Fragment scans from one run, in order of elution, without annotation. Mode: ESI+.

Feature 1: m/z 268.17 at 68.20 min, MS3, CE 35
(212.0609 999)  (252.1195 73)

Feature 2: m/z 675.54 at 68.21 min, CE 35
(277.1344 145)  (357.3729 105)
(380.9272 140)  (469.4659 257)
(531.7857 999)  (539.4033 79)
(570.1774 245)  (657.5969 583)

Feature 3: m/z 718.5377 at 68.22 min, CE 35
(577.5712 908)  (578.6576 999)
(701.1191 69)

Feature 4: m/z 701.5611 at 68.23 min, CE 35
(337.2597 119)  (338.3259 98)
(364.3193 999)  (365.3994 516)
(535.7623 69)  (550.2780 68)
(570.3872 83)  (643.0399 79)
(655.7529 44)  (671.3625 76)
(683.3671 297)

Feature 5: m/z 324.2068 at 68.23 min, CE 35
(268.1665 999)

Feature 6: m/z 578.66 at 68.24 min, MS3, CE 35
(219.3233 63)  (222.3227 127)
(239.1790 511)  (239.8839 332)
(247.2727 127)  (248.2104 87)
(265.9607 999)  (266.6915 95)
(555.9051 656)

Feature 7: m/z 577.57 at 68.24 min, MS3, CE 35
(239.1554 367)  (247.4099 421)
(265.1649 999)  (503.9071 289)

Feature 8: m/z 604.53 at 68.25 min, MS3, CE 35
(206.3344 50)  (248.3527 159)
(265.3323 543)  (266.5590 999)
(320.8510 43)  (339.1128 157)
(340.4507 229)  (484.9470 167)
(530.9200 134)

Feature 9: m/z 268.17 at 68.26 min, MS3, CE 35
(212.0583 999)  (252.1687 65)

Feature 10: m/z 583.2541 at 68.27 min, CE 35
(269.2807 53)  (297.1412 999)
(299.2052 120)  (341.2897 72)
(523.4363 41)  (538.4296 63)
(539.3510 44)  (555.4285 86)
(564.6607 60)  (565.3483 452)
(566.4568 51)

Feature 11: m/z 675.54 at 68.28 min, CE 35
(315.1138 306)  (348.2466 232)
(376.4604 127)  (483.3505 489)
(489.4903 202)  (514.5073 120)
(537.7543 291)  (544.3343 188)
(553.3867 113)  (576.3817 402)
(577.0899 581)  (588.6411 131)
(598.6522 212)  (604.4359 277)
(615.2319 570)  (621.3472 189)
(631.4449 133)  (657.7125 999)
(659.5806 82)

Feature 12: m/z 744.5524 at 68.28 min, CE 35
(603.7628 315)  (604.6274 999)

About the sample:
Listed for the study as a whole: food metagenome, blank sample
Instrument: LTQ-FT (Thermo Fisher Scientific)
Sample: organism: food metagenome; food: Cheeses (processed)
Project: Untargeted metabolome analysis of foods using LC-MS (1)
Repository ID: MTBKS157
